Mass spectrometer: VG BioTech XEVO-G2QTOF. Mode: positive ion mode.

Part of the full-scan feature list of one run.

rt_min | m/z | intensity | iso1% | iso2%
0.29 | 141.962 | 5.2e1 | - | -
0.71 | 110.007 | 1.1e2 | - | -
0.82 | 122.924 | 1.3e3 | - | -
0.87 | 84.045 | 3.4e2 | - | -
1.01 | 111.080 | 1.4e2 | - | -
1.09 | 93.068 | 4.6e1 | - | -
1.23 | 76.022 | 4.7e1 | - | -
1.26 | 308.080 | 4.1e1 | - | -
1.26 | 308.093 | 6.1e1 | - | -
1.32 | 142.034 | 9.2e1 | - | -
1.35 | 130.050 | 8.5e1 | - | -
1.35 | 309.089 | 4.6e1 | - | -
1.36 | 76.023 | 1.2e2 | - | -
1.37 | 308.092 | 4.8e2 | - | -
1.37 | 162.018 | 2.2e2 | - | -
1.38 | 130.050 | 1.8e2 | - | -
1.38 | 233.054 | 1.2e2 | - | -
1.38 | 84.043 | 8.5e1 | - | -
1.39 | 309.094 | 8.1e1 | - | -
1.39 | 162.023 | 2.7e2 | - | -
1.39 | 170.026 | 6.6e1 | - | -
1.39 | 142.027 | 5.3e1 | - | -
1.40 | 179.048 | 5.6e2 | - | -
1.43 | 144.009 | 2.3e1 | - | -
1.52 | 142.118 | 1.5e2 | - | -
1.54 | 142.124 | 3.2e2 | 12 | -
1.69 | 93.069 | 4.6e1 | - | -
1.71 | 143.122 | 1.2e2 | - | -
1.73 | 111.079 | 3.6e2 | - | -
1.73 | 93.072 | 1.1e2 | - | -
1.74 | 111.084 | 1.4e2 | - | -
1.74 | 93.067 | 8.3e1 | - | -
1.74 | 142.122 | 1.6e3 | 13 | -
1.82 | 132.100 | 7.3e1 | - | -
1.85 | 132.104 | 8.0e1 | - | -
2.00 | 200.127 | 3.2e2 | 12 | -
2.00 | 140.108 | 3.0e2 | - | -
2.26 | 103.054 | 8.3e1 | - | -
2.27 | 120.080 | 1.3e3 | - | -
2.27 | 166.087 | 3.1e2 | 21 | -
2.28 | 121.084 | 1.7e2 | - | -
2.45 | 163.039 | 1.0e2 | - | -
2.48 | 273.062 | 2.0e2 | - | -
2.48 | 163.036 | 9.5e1 | - | -
2.50 | 517.127 | 8.4e1 | - | -
2.66 | 79.053 | 8.5e1 | - | -
2.68 | 145.028 | 1.6e3 | 17 | -
2.68 | 107.048 | 1.3e2 | - | -
2.68 | 90.042 | 1.0e2 | - | -
2.68 | 77.037 | 3.8e1 | - | -
2.69 | 163.039 | 3.7e3 | - | -
2.69 | 135.044 | 1.3e3 | - | -
2.69 | 117.033 | 1.0e3 | 7 | -
2.69 | 89.039 | 5.7e2 | - | -
2.69 | 118.035 | 1.3e2 | - | -
2.69 | 79.056 | 8.2e1 | - | -
2.72 | 136.051 | 5.9e1 | - | -
2.74 | 89.035 | 1.3e2 | - | -
2.92 | 304.045 | 7.6e1 | - | -
2.92 | 304.060 | 7.0e1 | - | -
2.92 | 628.152 | 5.0e1 | - | -
2.92 | 774.196 | 4.1e1 | - | -
2.92 | 773.207 | 2.5e2 | - | -
2.92 | 466.103 | 1.6e2 | - | -
2.93 | 773.219 | 2.0e2 | - | -
2.93 | 303.050 | 4.4e2 | - | -
2.93 | 611.152 | 7.1e1 | - | -
2.94 | 627.157 | 9.6e1 | - | -
2.94 | 773.233 | 2.2e2 | - | -
2.95 | 466.095 | 8.4e1 | - | -
3.04 | 287.055 | 2.0e3 | - | -
3.04 | 449.107 | 1.6e3 | 29 | 13
3.05 | 611.167 | 3.4e2 | - | -
3.05 | 85.029 | 6.0e1 | - | -
3.06 | 611.140 | 1.4e2 | - | -
3.06 | 129.050 | 2.2e1 | - | -
3.06 | 611.155 | 2.4e2 | - | -
3.06 | 596.177 | 6.9e1 | - | -
3.07 | 758.218 | 2.9e2 | - | -
3.13 | 758.212 | 1.3e2 | - | -
3.13 | 612.150 | 9.2e1 | - | -
3.13 | 596.169 | 5.5e1 | - | -
3.14 | 757.218 | 7.0e2 | - | -
3.14 | 611.158 | 4.0e2 | 19 | -
3.14 | 450.102 | 1.0e2 | - | -
3.14 | 451.112 | 6.7e1 | - | -
3.14 | 757.226 | 9.4e2 | 26 | 12
3.14 | 450.118 | 2.6e2 | - | -
3.14 | 595.178 | 7.2e1 | - | -
3.15 | 287.055 | 1.5e3 | - | -
3.15 | 449.109 | 1.3e3 | - | -
3.15 | 612.187 | 1.2e2 | - | -
3.15 | 595.156 | 7.9e1 | - | -
3.22 | 117.035 | 1.0e2 | - | -
3.23 | 145.028 | 2.5e2 | - | -
3.25 | 144.013 | 6.1e1 | - | -
3.27 | 162.019 | 7.6e1 | - | -
3.27 | 262.110 | 6.3e1 | - | -
3.40 | 209.153 | 4.5e1 | - | -
3.40 | 167.144 | 3.6e1 | - | -
3.52 | 235.180 | 1.4e3 | - | -
3.52 | 236.187 | 2.1e2 | - | -
3.52 | 86.096 | 8.7e2 | - | -
3.56 | 58.067 | 2.8e1 | - | -
3.77 | 224.165 | 2.8e2 | 15 | -
3.89 | 304.047 | 1.9e2 | - | -
3.90 | 612.165 | 1.9e2 | - | -
3.90 | 85.027 | 1.6e2 | - | -
3.91 | 303.050 | 4.7e3 | 13 | 2
3.91 | 129.054 | 1.6e2 | - | -
3.91 | 147.060 | 4.5e1 | - | -
3.92 | 465.100 | 6.0e2 | - | -
3.92 | 147.065 | 5.9e1 | - | -
3.93 | 449.116 | 6.9e1 | - | -
3.95 | 612.156 | 7.6e1 | - | -
3.96 | 611.177 | 1.4e2 | - | -
4.09 | 287.055 | 1.5e3 | 18 | 2
4.09 | 449.115 | 2.7e2 | - | -
4.09 | 595.166 | 1.9e2 | - | -
4.09 | 129.055 | 8.9e1 | - | -
4.09 | 288.064 | 2.1e2 | - | -
4.10 | 596.170 | 1.1e2 | - | -
4.10 | 147.061 | 3.9e1 | - | -
4.18 | 597.180 | 6.6e1 | - | -
4.19 | 449.108 | 5.8e2 | - | -
4.19 | 287.055 | 4.7e3 | 18 | -
4.19 | 85.031 | 9.4e1 | - | -
4.20 | 595.165 | 7.2e2 | - | -
4.20 | 596.160 | 1.1e2 | - | -
4.20 | 450.111 | 2.5e2 | - | -
4.20 | 85.027 | 8.4e1 | - | -
4.21 | 129.051 | 1.1e2 | - | -
4.21 | 289.068 | 8.3e1 | - | -
4.21 | 129.055 | 1.7e2 | - | -
4.22 | 596.172 | 1.4e2 | - | -
4.23 | 595.404 | 4.0e1 | - | -
4.23 | 287.015 | 2.9e1 | - | -
4.24 | 595.370 | 4.0e1 | - | -
4.24 | 596.387 | 4.0e1 | - | -
4.25 | 595.394 | 1.1e2 | - | -
4.25 | 289.218 | 3.7e1 | - | -
4.53 | 109.101 | 6.2e1 | - | -
4.60 | 590.275 | 2.6e2 | 29 | -
4.61 | 608.294 | 1.9e2 | - | -
4.61 | 422.193 | 9.3e1 | - | -
4.62 | 609.295 | 7.2e1 | - | -
4.63 | 171.076 | 4.3e1 | - | -
4.95 | 792.353 | 1.2e2 | - | -
4.96 | 624.249 | 1.1e2 | - | -
4.96 | 812.333 | 1.2e2 | - | -
4.97 | 145.060 | 1.4e2 | - | -
4.97 | 793.336 | 1.5e2 | - | -
4.97 | 810.347 | 1.2e3 | 54 | 22
4.97 | 812.365 | 2.5e2 | - | -
4.98 | 792.337 | 2.6e2 | - | -
5.22 | 608.279 | 2.8e2 | - | -
5.25 | 422.199 | 3.7e2 | - | -
5.25 | 283.167 | 1.4e2 | - | -
5.26 | 608.255 | 8.0e1 | - | -
5.27 | 179.049 | 2.3e2 | - | -
5.27 | 647.306 | 1.4e2 | - | -
5.28 | 794.355 | 5.2e3 | 39 | 14
5.28 | 443.196 | 3.9e1 | - | -
5.28 | 701.339 | 3.6e1 | - | -
5.29 | 776.343 | 9.1e2 | 43 | 18
5.29 | 274.106 | 2.2e2 | - | -
5.29 | 647.290 | 1.5e2 | - | -
5.29 | 179.045 | 1.3e2 | - | -
5.30 | 777.332 | 2.7e2 | - | -
5.30 | 283.174 | 1.3e2 | - | -
5.38 | 737.333 | 9.9e2 | 47 | -
5.38 | 265.157 | 5.8e1 | - | -
5.38 | 719.311 | 2.1e2 | - | -
5.38 | 740.331 | 8.0e1 | - | -
5.48 | 169.088 | 5.7e1 | - | -
5.56 | 123.079 | 2.8e2 | - | -
5.57 | 125.097 | 9.8e1 | - | -
5.61 | 169.084 | 2.1e2 | - | -
5.61 | 123.077 | 1.4e2 | - | -
5.75 | 123.087 | 3.4e1 | - | -
5.85 | 125.059 | 4.6e1 | - | -
5.86 | 569.230 | 1.8e2 | - | -
5.88 | 567.226 | 1.7e3 | - | -
5.88 | 169.086 | 1.7e3 | 10 | -
5.88 | 125.097 | 1.4e2 | - | -
5.88 | 382.140 | 1.4e2 | - | -
5.88 | 283.168 | 1.0e2 | - | -
5.88 | 549.214 | 7.8e1 | - | -
5.88 | 153.090 | 3.7e1 | - | -
5.89 | 123.081 | 2.5e2 | - | -
5.89 | 568.211 | 1.5e2 | - | -
5.89 | 433.238 | 8.9e1 | - | -
5.91 | 469.255 | 6.4e1 | - | -
6.03 | 123.078 | 7.0e1 | - | -
6.23 | 123.079 | 7.9e1 | - | -
6.23 | 169.089 | 7.9e1 | - | -
6.25 | 169.082 | 8.0e1 | - | -
6.27 | 125.097 | 5.7e1 | - | -
6.88 | 974.530 | 1.1e3 | - | -
6.88 | 470.265 | 4.2e2 | - | -
6.88 | 301.182 | 1.3e2 | - | -
6.89 | 265.154 | 1.4e2 | - | -
6.90 | 283.167 | 4.7e2 | - | -
6.90 | 415.228 | 1.3e2 | - | -
6.90 | 433.246 | 2.6e2 | - | -
10.01 | 111.018 | 4.8e1 | - | -
10.88 | 95.086 | 5.8e1 | - | -
11.15 | 224.162 | 3.6e2 | - | -
11.16 | 224.166 | 3.5e2 | - | -
11.29 | 124.117 | 7.8e1 | - | -
11.31 | 97.965 | 1.3e2 | - | -
11.31 | 93.069 | 1.1e2 | - | -
11.34 | 97.970 | 1.1e2 | - | -
11.34 | 124.112 | 1.6e2 | - | -
11.35 | 141.958 | 2.1e2 | - | -
11.37 | 224.165 | 4.0e2 | - | -
11.69 | 224.165 | 2.0e2 | - | -
11.70 | 93.068 | 2.3e1 | - | -
11.88 | 338.343 | 4.5e2 | - | -
12.62 | 97.967 | 1.4e2 | - | -
12.63 | 141.957 | 2.2e2 | - | -
13.22 | 97.968 | 6.0e1 | - | -
